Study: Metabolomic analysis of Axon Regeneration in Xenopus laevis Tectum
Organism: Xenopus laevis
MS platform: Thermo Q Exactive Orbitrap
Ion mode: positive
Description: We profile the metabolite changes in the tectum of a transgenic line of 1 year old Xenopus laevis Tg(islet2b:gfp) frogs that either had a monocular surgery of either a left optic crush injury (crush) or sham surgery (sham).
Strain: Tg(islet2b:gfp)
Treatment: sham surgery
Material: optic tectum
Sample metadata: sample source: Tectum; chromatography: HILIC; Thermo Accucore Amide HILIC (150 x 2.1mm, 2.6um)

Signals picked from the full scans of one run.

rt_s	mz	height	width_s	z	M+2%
76	708.4869	7.2e5	6	1	-
76	313.3201	7.2e5	6	-	-
76	537.3380	7.2e5	4	1	-
76	366.2910	7.1e5	6	1	37
76	251.1846	7.0e5	4	-	-
76	330.3145	7.0e5	5	1	-
76	182.1899	6.9e5	4	-	-
76	368.4239	6.9e5	6	1	-
76	430.2421	6.7e5	7	-	-
76	437.2343	6.7e5	4	-	-
76	239.1481	6.6e5	4	-	-
76	465.2599	6.5e5	4	-	-
76	172.9794	6.5e5	4	-	-
76	280.2991	6.4e5	4	-	-
76	91.0544	6.3e5	4	-	-
76	285.3272	6.3e5	5	-	-
76	186.1848	6.3e5	4	-	-
76	338.2597	6.2e5	6	1	26
76	188.1640	6.2e5	4	-	-
76	146.9800	6.2e5	4	-	-
76	497.2341	6.1e5	6	-	-
76	285.2892	6.0e5	6	-	-
76	193.1808	6.0e5	5	-	-
76	228.2316	6.0e5	4	-	-
76	368.3511	5.8e5	6	-	-
76	763.3774	5.8e5	4	-	-
76	374.3405	5.8e5	4	-	-
76	328.2318	5.7e5	6	-	-
76	94.0655	5.7e5	8	-	-
76	200.2004	5.6e5	4	-	-
76	302.2833	5.6e5	6	-	-
76	271.2735	5.6e5	6	-	-
76	331.2079	5.6e5	4	-	-
76	140.0678	5.6e5	4	-	-
76	84.0642	5.5e5	4	-	-
76	742.4482	5.3e5	6	1	-
76	174.1485	5.3e5	4	-	-
76	114.1277	5.3e5	4	-	-
76	258.2783	5.3e5	6	-	-
76	499.2206	5.3e5	6	-	-
76	313.1975	5.3e5	4	-	-
76	102.0552	5.3e5	4	-	-
76	356.3147	5.2e5	6	-	-
76	214.2159	5.1e5	4	-	-
76	482.4035	5.1e5	6	1	-
76	483.2469	5.1e5	6	-	-
76	129.1384	5.1e5	4	-	-
76	571.2989	5.0e5	6	1	33
76	173.1069	5.0e5	7	-	-
76	179.0632	5.0e5	7	-	-
76	371.0910	4.9e5	4	-	-
76	202.1797	4.8e5	4	-	-
76	150.1274	4.8e5	4	-	-
76	240.9664	4.8e5	4	-	-
76	752.5132	4.7e5	4	1	-
76	97.0763	4.7e5	4	-	-
76	127.1228	4.6e5	4	-	-
76	526.4297	4.5e5	6	1	-
76	729.4164	4.5e5	6	1	-
76	786.4744	4.5e5	4	1	-
76	438.3775	4.4e5	7	-	-
76	400.3044	4.4e5	4	-	-
76	312.3614	4.4e5	6	-	-
76	615.3251	4.4e5	6	-	-
76	581.3641	4.3e5	6	1	-
76	308.2421	4.3e5	6	-	-
76	270.3146	4.3e5	6	-	-
76	254.2834	4.3e5	4	-	-
76	173.0780	4.3e5	4	-	-
76	468.3880	4.2e5	6	-	-
76	144.1380	4.2e5	4	-	-
76	268.2108	4.1e5	6	-	-
76	372.2580	4.1e5	4	-	-
76	242.2471	4.0e5	4	-	-
76	272.2938	4.0e5	6	-	-
76	498.3983	4.0e5	6	-	-
76	659.3512	3.9e5	4	-	-
76	541.2604	3.9e5	6	-	-
76	564.3571	3.9e5	6	-	-
76	512.4142	3.8e5	6	-	-
76	398.2401	3.8e5	4	-	-
76	299.3050	3.8e5	6	-	-
76	405.2598	3.7e5	7	-	-
76	116.1434	3.7e5	4	-	-
76	148.1328	3.7e5	4	-	-
76	434.2653	3.7e5	6	-	-
76	454.3722	3.7e5	6	-	-
76	394.3515	3.7e5	6	-	-
76	477.3423	3.6e5	6	-	-
76	387.0858	3.6e5	4	-	-
76	481.2603	3.6e5	6	-	-
76	570.4557	3.6e5	6	1	-
76	453.1659	3.5e5	6	-	-
76	136.1118	3.5e5	6	-	-
76	122.0963	3.5e5	7	-	-
76	380.3357	3.5e5	6	-	-
76	148.0964	3.5e5	6	-	-
76	439.2208	3.4e5	6	-	-
76	183.1488	3.4e5	7	-	-
76	71.0820	3.3e5	6	-	-
76	156.0417	3.3e5	5	-	-
76	625.3902	3.3e5	6	-	-
76	449.3471	3.3e5	7	-	-
76	158.9637	3.2e5	4	-	-
76	137.0455	3.1e5	6	-	-
76	773.4430	3.1e5	5	-	-
76	117.1022	3.1e5	4	-	-
76	479.3578	3.1e5	7	-	-
76	296.2423	3.1e5	7	-	-
76	155.1538	3.1e5	4	-	-
76	145.1332	3.1e5	4	-	-
76	556.4399	3.0e5	6	-	-
76	316.3201	3.0e5	4	-	-
76	424.3617	3.0e5	6	-	-
76	181.1331	3.0e5	5	-	-
76	280.1900	2.9e5	7	-	-
76	370.3668	2.9e5	4	-	-
76	276.2680	2.9e5	8	-	-
76	208.1326	2.9e5	10	-	-
76	487.3590	2.9e5	4	-	-
76	126.1276	2.9e5	7	-	-
76	226.9508	2.8e5	4	-	-
76	141.1019	2.8e5	6	-	-
76	169.1695	2.8e5	4	-	-
76	391.1923	2.8e5	6	-	-
76	82.0530	2.8e5	7	-	-
76	165.1382	2.8e5	4	-	-
76	440.3566	2.8e5	7	-	-
76	219.0944	2.7e5	10	-	-
76	443.3328	2.7e5	8	-	-
76	128.1432	2.7e5	8	-	-
76	289.1402	2.7e5	8	-	-
76	472.3616	2.7e5	6	-	-
76	255.1559	2.6e5	10	-	-
76	614.4817	2.6e5	7	-	-
76	328.3199	2.6e5	8	-	-
76	399.2493	2.6e5	7	-	-
76	120.0807	2.5e5	5	-	-
76	123.9713	2.5e5	7	-	-
76	600.4664	2.5e5	6	-	-
76	659.5811	2.5e5	6	-	-
76	130.1225	2.5e5	10	-	-
76	414.2138	2.5e5	4	-	-
76	608.3830	2.5e5	6	-	-
76	455.1949	2.5e5	4	-	-
76	796.5389	2.5e5	4	-	-
76	586.4502	2.5e5	5	-	-
76	542.4241	2.5e5	7	1	-
76	528.4087	2.4e5	4	-	-
76	585.2864	2.4e5	9	-	-
76	484.3827	2.4e5	7	-	-
76	286.3095	2.4e5	6	-	-
76	410.3462	2.4e5	7	-	-
76	172.1327	2.4e5	4	-	-
76	501.2181	2.4e5	7	-	-
76	396.3306	2.3e5	7	-	-
76	334.2860	2.3e5	9	-	-
76	525.2864	2.3e5	4	-	-
76	152.0815	2.3e5	8	-	-
76	807.4031	2.3e5	7	-	-
76	376.3562	2.3e5	5	-	-
76	485.2440	2.2e5	8	-	-
76	429.3172	2.2e5	6	-	-
76	495.0889	2.2e5	5	-	-
76	230.2472	2.2e5	8	-	-
76	459.3274	2.2e5	6	-	-
76	669.4161	2.2e5	6	-	-
76	91.0536	2.2e5	8	-	-
76	461.3470	2.1e5	7	-	-
76	277.0766	2.1e5	7	-	-
76	85.0765	2.1e5	6	-	-
76	389.2495	2.1e5	4	-	-
76	401.2858	2.1e5	8	-	-
76	405.0520	2.1e5	7	-	-
76	366.3201	2.1e5	6	-	-
76	310.2729	2.1e5	10	-	-
76	200.2368	2.1e5	5	-	-
76	303.1405	2.0e5	4	-	-
76	421.2332	2.0e5	7	-	-
76	425.2857	2.0e5	6	-	-
76	169.1330	2.0e5	8	-	-
76	506.3232	1.9e5	6	-	-
76	546.3980	1.9e5	5	-	-
76	516.3879	1.9e5	7	-	-
76	244.2264	1.9e5	14	-	-
76	97.0400	1.8e5	7	-	-
76	216.1953	1.8e5	7	-	-
76	765.3745	1.8e5	6	-	-
76	635.4115	1.8e5	9	-	-
76	143.1176	1.8e5	4	-	-
76	658.5078	1.7e5	6	-	-
76	703.3769	1.7e5	6	-	-
76	136.0615	1.7e5	7	-	-
76	529.2698	1.7e5	6	-	-
76	479.0942	1.7e5	9	-	-
76	473.3432	1.7e5	6	-	-
76	415.3014	1.7e5	6	-	-
76	200.1639	1.7e5	5	-	-
76	317.0481	1.7e5	7	-	-
76	222.1694	1.6e5	4	-	-
